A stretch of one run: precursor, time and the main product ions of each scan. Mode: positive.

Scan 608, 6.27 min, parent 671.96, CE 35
589.98; 36 / 626.05; 8 / 631.23; 100 / 653.91; 36 / 654.69; 55 / 657.48; 46 / 658.70; 44 / 666.65; 52

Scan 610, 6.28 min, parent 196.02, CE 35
125.94; 6 / 134.12; 3 / 135.87; 13 / 137.95; 23 / 139.04; 33 / 149.98; 15 / 151.80; 11 / 153.93; 7 / 154.92; 100 / 160.01; 8 / 168.02; 19 / 175.33; 3 / 178.08; 54 / 179.14; 6

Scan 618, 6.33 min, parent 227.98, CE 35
181.93; 3 / 186.88; 100 / 210.02; 8

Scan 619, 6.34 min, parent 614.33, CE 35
321.14; 15 / 350.21; 19 / 357.07; 47 / 366.77; 67 / 415.95; 100 / 456.37; 9 / 467.73; 27 / 485.06; 51 / 510.36; 13 / 540.90; 10 / 544.74; 68 / 572.77; 65 / 588.46; 70 / 597.29; 77 / 605.79; 51

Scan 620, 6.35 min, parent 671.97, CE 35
193.09; 11 / 245.16; 17 / 381.05; 69 / 506.13; 66 / 538.07; 100 / 598.28; 44 / 626.60; 59 / 656.66; 52

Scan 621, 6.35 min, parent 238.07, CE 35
108.87; 8 / 113.85; 3 / 141.98; 95 / 169.96; 69 / 192.00; 100 / 195.99; 18 / 196.94; 8 / 208.03; 5 / 210.06; 14 / 220.08; 41

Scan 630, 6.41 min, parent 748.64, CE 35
563.99; 79 / 677.22; 56 / 700.12; 61 / 702.16; 26 / 725.33; 100 / 743.53; 97

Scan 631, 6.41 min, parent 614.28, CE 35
262.86; 20 / 265.22; 40 / 305.48; 34 / 307.22; 16 / 307.96; 32 / 530.90; 45 / 565.75; 58 / 568.75; 74 / 570.95; 100 / 596.19; 82 / 597.28; 51 / 614.47; 72

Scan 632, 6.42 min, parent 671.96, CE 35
260.30; 22 / 265.13; 18 / 516.84; 22 / 648.02; 100 / 653.63; 51

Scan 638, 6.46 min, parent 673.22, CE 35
344.79; 77 / 354.28; 75 / 416.77; 84 / 590.68; 29 / 634.24; 100 / 651.68; 54 / 653.04; 81 / 654.89; 31 / 655.71; 23

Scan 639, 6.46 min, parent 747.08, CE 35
619.81; 33 / 666.67; 12 / 701.50; 10 / 719.79; 20 / 726.11; 26 / 729.13; 100

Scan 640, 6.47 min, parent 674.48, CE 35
391.07; 72 / 461.02; 59 / 477.03; 42 / 628.71; 66 / 632.08; 100 / 638.78; 26 / 653.92; 53 / 655.88; 56 / 663.07; 23

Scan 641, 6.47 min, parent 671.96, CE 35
500.25; 24 / 513.39; 39 / 630.75; 55 / 647.97; 60 / 663.68; 100

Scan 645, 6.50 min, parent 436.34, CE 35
148.93; 4 / 390.30; 5 / 391.10; 100 / 417.99; 9 / 419.19; 4

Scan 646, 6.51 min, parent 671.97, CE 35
411.48; 48 / 478.20; 100 / 609.85; 40 / 612.84; 59 / 653.79; 32 / 655.58; 18

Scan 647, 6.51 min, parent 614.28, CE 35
213.17; 36 / 237.15; 19 / 353.36; 17 / 382.22; 64 / 415.40; 29 / 515.96; 13 / 533.18; 72 / 554.67; 31 / 596.88; 40 / 598.43; 16 / 607.91; 100

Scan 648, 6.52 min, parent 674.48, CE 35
566.59; 29 / 576.87; 16 / 641.77; 36 / 646.56; 100

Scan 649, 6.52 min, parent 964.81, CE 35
926.33; 85 / 936.54; 100 / 946.06; 6 / 948.70; 23

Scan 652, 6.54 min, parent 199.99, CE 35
158.85; 100

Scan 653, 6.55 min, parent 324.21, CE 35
212.04; 3 / 268.08; 100

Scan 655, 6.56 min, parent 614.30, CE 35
176.74; 36 / 253.98; 22 / 354.34; 76 / 356.77; 11 / 475.04; 36 / 487.82; 36 / 567.93; 51 / 577.98; 12 / 597.02; 100

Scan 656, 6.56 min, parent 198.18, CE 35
66.84; 17 / 68.89; 48 / 70.96; 9 / 72.00; 19 / 78.81; 22 / 80.88; 37 / 82.86; 100 / 84.86; 5 / 85.96; 14 / 90.95; 4 / 92.93; 46 / 94.93; 42 / 96.87; 87 / 99.93; 25 / 104.93; 4 / 106.96; 52 / 108.89; 8 / 110.88; 36 / 113.95; 32 / 120.92; 45 / 124.15; 12 / 124.98; 17 / 127.93; 26 / 134.99; 14 / 138.02; 7 / 138.98; 11 / 142.00; 8 / 152.04; 13 / 153.87; 6 / 155.99; 13 / 156.88; 19 / 163.10; 11 / 169.96; 9 / 179.95; 41 / 181.08; 9 / 198.20; 4

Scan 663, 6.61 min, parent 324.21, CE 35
268.16; 100

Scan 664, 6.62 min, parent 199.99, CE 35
158.81; 100

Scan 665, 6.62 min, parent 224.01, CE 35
163.92; 6 / 177.99; 12 / 179.98; 5 / 182.91; 100 / 195.99; 7 / 200.74; 7 / 205.98; 42 / 207.00; 24 / 208.00; 14

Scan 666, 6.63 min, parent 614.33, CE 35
257.25; 21 / 264.99; 8 / 308.43; 17 / 323.09; 27 / 348.43; 35 / 371.22; 16 / 539.74; 32 / 550.67; 9 / 567.88; 33 / 570.73; 12 / 578.31; 8 / 586.08; 39 / 596.43; 100 / 597.42; 65 / 606.05; 29

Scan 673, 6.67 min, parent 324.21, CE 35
212.02; 3 / 268.16; 100

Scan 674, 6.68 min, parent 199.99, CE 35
158.93; 100

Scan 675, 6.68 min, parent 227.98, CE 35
186.85; 100 / 210.09; 5

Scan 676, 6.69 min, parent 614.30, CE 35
415.43; 78 / 423.96; 19 / 433.17; 45 / 517.06; 99 / 530.80; 28 / 568.69; 60 / 591.47; 46 / 596.45; 100 / 598.51; 32 / 610.90; 31

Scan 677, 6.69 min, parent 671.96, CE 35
233.26; 60 / 417.22; 100 / 458.49; 98 / 528.81; 31 / 554.37; 80 / 604.36; 36 / 630.23; 66 / 655.17; 94

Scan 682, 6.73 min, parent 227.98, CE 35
186.83; 100 / 209.97; 5

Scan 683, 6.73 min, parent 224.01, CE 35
164.28; 5 / 178.01; 13 / 179.09; 4 / 182.81; 100 / 196.06; 8 / 200.88; 8 / 205.96; 56 / 207.02; 26 / 208.06; 14

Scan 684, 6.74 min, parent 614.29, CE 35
229.52; 19 / 237.36; 82 / 305.56; 16 / 333.51; 30 / 335.50; 17 / 357.26; 44 / 367.23; 45 / 425.21; 51 / 491.87; 56 / 515.14; 66 / 534.82; 32 / 554.87; 65 / 578.02; 13 / 595.38; 100

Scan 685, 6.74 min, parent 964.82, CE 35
919.62; 100

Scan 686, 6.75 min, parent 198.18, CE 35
66.84; 13 / 68.82; 48 / 70.87; 14 / 71.94; 29 / 78.94; 18 / 80.88; 56 / 82.94; 100 / 85.05; 14 / 85.89; 14 / 92.89; 49 / 94.99; 48 / 96.91; 98 / 99.13; 6 / 99.99; 26 / 106.87; 51 / 108.91; 17 / 110.03; 6 / 110.90; 36 / 113.90; 41 / 121.04; 56 / 123.98; 11 / 124.94; 24 / 128.10; 31 / 134.98; 19 / 137.10; 6 / 138.03; 18 / 139.07; 11 / 142.05; 10 / 151.99; 9 / 155.98; 18 / 156.94; 18 / 163.04; 12 / 170.05; 7 / 180.03; 51 / 181.15; 12 / 198.20; 6

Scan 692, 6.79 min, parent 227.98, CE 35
186.93; 100 / 208.93; 3 / 209.99; 6

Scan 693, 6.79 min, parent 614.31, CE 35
223.02; 38 / 352.95; 28 / 371.04; 13 / 381.24; 48 / 399.44; 19 / 512.17; 10 / 550.74; 22 / 560.62; 41 / 567.96; 33 / 568.65; 9 / 572.59; 48 / 596.29; 100 / 605.90; 47

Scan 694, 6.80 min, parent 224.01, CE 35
132.02; 3 / 164.00; 3 / 175.94; 3 / 177.98; 9 / 179.94; 5 / 182.83; 100 / 196.26; 7 / 200.79; 11 / 205.97; 38 / 207.05; 25 / 208.01; 21

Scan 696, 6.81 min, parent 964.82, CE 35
831.43; 100 / 909.53; 22 / 928.64; 11 / 942.12; 21

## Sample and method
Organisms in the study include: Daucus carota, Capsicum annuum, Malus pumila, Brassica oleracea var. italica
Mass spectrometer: LTQ-FT (Thermo Fisher Scientific)
Sample: tissue: fruit; isolate: KDRI2022_SE62_KP015; organism: Fragaria x ananassa
Project: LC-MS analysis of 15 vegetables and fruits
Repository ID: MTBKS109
